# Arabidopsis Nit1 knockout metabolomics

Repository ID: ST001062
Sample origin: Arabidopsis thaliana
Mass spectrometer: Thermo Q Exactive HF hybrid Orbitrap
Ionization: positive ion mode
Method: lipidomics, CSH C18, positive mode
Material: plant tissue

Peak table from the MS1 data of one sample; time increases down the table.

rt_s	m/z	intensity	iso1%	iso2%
7	149.023	2.6e6	-	-
8	214.099	6.8e5	-	-
22	202.126	4.6e6	-	-
23	212.059	4.8e6	-	-
23	160.076	4.5e6	-	-
23	237.069	4.4e6	-	-
23	741.224	4.1e6	38	-
23	149.023	2.6e6	-	-
23	400.146	2.6e6	-	-
23	365.105	2.3e6	-	-
23	207.059	2.2e6	-	-
23	372.114	9.9e5	-	-
23	349.088	6.3e5	-	-
23	433.113	3.6e6	24	-
23	175.108	3.4e6	-	-
23	194.085	3.3e6	-	-
23	299.116	3.1e6	-	-
23	275.076	3.0e6	-	-
23	236.114	2.3e6	-	-
23	213.090	2.2e6	-	-
23	320.134	2.2e6	-	-
23	398.167	2.2e6	-	-
23	158.081	2.1e6	-	-
23	236.168	2.0e6	-	-
23	163.075	1.9e6	-	-
23	315.122	1.8e6	-	-
23	570.218	1.5e6	25	-
23	626.180	1.5e6	-	-
23	197.063	1.5e6	-	-
23	137.063	1.3e6	-	-
23	282.155	1.2e6	-	-
23	180.069	1.2e6	-	-
23	287.055	1.1e6	-	-
23	258.098	1.0e6	-	-
23	152.057	9.8e5	-	-
23	387.128	9.6e5	-	-
23	289.092	8.0e5	-	-
23	449.108	8.0e5	-	-
23	560.160	7.5e5	-	-
23	256.139	7.3e5	-	-
23	355.117	7.2e5	-	-
23	134.081	6.8e5	-	-
23	127.039	6.7e5	-	-
23	452.118	6.7e5	-	-
23	600.230	6.1e5	-	-
23	286.092	5.8e5	-	-
23	503.192	4.5e5	-	-
24	332.134	4.8e6	-	-
24	409.111	4.6e6	23	-
24	185.032	4.5e6	-	-
24	591.148	4.2e6	31	-
24	808.303	4.1e6	48	-
24	303.084	3.5e6	9	-
24	634.124	2.9e6	-	-
24	392.074	2.9e6	-	-
24	203.053	2.9e6	-	-
24	535.181	2.7e6	-	-
24	379.043	2.5e6	-	-
24	307.079	2.5e6	-	-
24	327.048	2.3e6	-	-
24	390.176	2.2e6	24	-
24	663.133	2.0e6	-	-
24	649.117	1.9e6	-	-
24	136.062	1.8e6	-	-
24	373.080	1.8e6	-	-
24	302.135	1.7e6	-	-
24	319.079	1.6e6	-	-
24	373.128	1.6e6	-	-
24	249.037	1.6e6	-	-
24	329.063	1.6e6	-	-
24	437.078	1.5e6	-	-
24	193.086	1.5e6	-	-
24	365.121	1.4e6	-	-
24	338.064	1.4e6	-	-
24	538.229	1.4e6	-	-
24	561.175	1.4e6	-	-
24	540.245	1.3e6	-	-
24	146.060	1.2e6	-	-
24	355.103	1.1e6	-	-
24	263.017	1.0e6	-	-
24	532.074	1.0e6	-	-
24	298.097	9.5e5	-	-
24	554.991	8.9e5	-	-
24	162.076	8.6e5	-	-
24	289.069	8.4e5	-	-
24	615.169	8.3e5	-	-
24	487.192	8.2e5	-	-
24	365.066	8.2e5	-	-
24	409.184	8.1e5	-	-
24	436.123	8.1e5	-	-
24	364.124	7.8e5	-	-
24	363.068	7.5e5	-	-
24	347.074	7.2e5	-	-
24	345.059	7.0e5	-	-
24	380.079	7.0e5	-	-
24	799.221	6.9e5	-	-
24	573.137	6.5e5	-	-
24	371.074	6.3e5	-	-
24	517.035	6.3e5	-	-
24	169.058	6.2e5	-	-
24	214.059	6.1e5	-	-
24	517.171	6.0e5	-	-
24	343.118	5.9e5	-	-
24	395.074	5.3e5	-	-
24	422.166	5.1e5	-	-
24	143.082	4.5e6	-	-
24	192.142	3.5e6	-	-
24	136.079	3.3e6	-	-
24	617.125	3.1e6	26	-
24	291.084	2.2e6	-	-
24	362.064	1.8e6	-	-
24	146.092	1.7e6	-	-
24	341.818	1.6e6	-	-
24	150.007	1.4e6	-	-
24	559.158	1.2e6	-	-
24	178.126	1.1e6	-	-
24	364.083	8.7e5	-	-
24	339.085	8.1e5	-	-
24	275.053	7.1e5	-	-
24	526.037	6.4e5	-	-
24	312.048	5.6e5	-	-
24	389.157	5.6e5	-	-
24	223.876	4.6e6	-	-
24	240.866	3.4e6	-	-
24	393.135	2.1e6	17	68
24	254.161	1.9e6	-	-
24	296.066	1.8e6	-	-
24	222.988	1.8e6	-	-
24	324.828	1.7e6	-	-
24	291.864	1.7e6	-	-
24	372.927	1.5e6	-	-
24	141.913	1.4e6	-	-
24	256.002	1.2e6	-	-
24	393.058	1.1e6	-	-
24	256.983	1.1e6	-	-
24	121.065	9.6e5	-	-
24	241.155	8.6e5	-	-
24	266.054	6.6e5	-	-
24	379.119	4.4e5	-	-
25	173.140	3.7e6	-	-
25	274.873	3.0e6	-	-
25	307.838	2.6e6	-	-
25	307.177	2.5e6	13	-
25	310.165	2.3e6	21	-
25	122.925	2.3e6	-	-
25	145.145	1.9e6	-	-
25	132.126	1.7e6	-	-
25	538.132	1.5e6	-	-
25	188.176	1.3e6	-	-
25	202.030	1.2e6	-	-
25	416.999	1.0e6	-	-
25	225.874	1.0e6	-	-
25	150.078	9.8e5	-	-
25	190.912	9.1e5	-	-
25	181.962	7.4e5	-	-
25	291.182	7.2e5	-	-
25	134.118	6.9e5	-	-
25	160.108	6.3e5	-	-
25	208.973	5.3e5	-	-
25	138.091	4.6e5	-	-
25	201.089	4.6e5	-	-
25	175.119	2.5e6	-	-
25	156.042	1.2e6	-	-
25	132.102	1.2e6	-	-
25	233.132	1.0e6	-	-
25	233.079	1.0e6	-	-
25	170.066	8.8e5	-	-
25	189.160	7.9e5	-	-
25	192.077	6.4e5	-	-
25	249.046	5.0e5	-	-
25	133.061	4.7e5	-	-
25	457.234	4.6e5	-	-
25	335.110	4.1e6	16	-
25	170.004	2.1e6	-	-
25	151.035	1.9e6	-	-
25	166.086	1.7e6	-	-
25	189.053	1.5e6	-	-
25	198.035	1.4e6	-	-
25	220.118	1.2e6	-	-
25	168.045	6.6e5	-	-
25	147.062	6.0e5	-	-
26	163.123	4.8e6	-	-
26	129.037	3.0e6	-	-
26	277.032	2.9e6	-	-
26	299.053	2.7e6	-	-
26	191.121	1.8e6	-	-
26	132.048	1.6e6	-	-
26	305.100	1.2e6	-	-
26	195.123	1.0e6	-	-
26	229.038	9.0e5	-	-
26	173.058	1.3e6	-	-
26	200.074	9.2e5	-	-
26	278.124	5.6e5	-	-
27	323.053	3.7e6	11	-
27	358.113	2.4e6	11	-
27	344.053	2.3e6	15	-
27	259.048	2.0e6	-	-
27	130.065	2.0e6	-	-
27	831.235	9.9e5	-	-
27	162.055	9.9e5	-	-
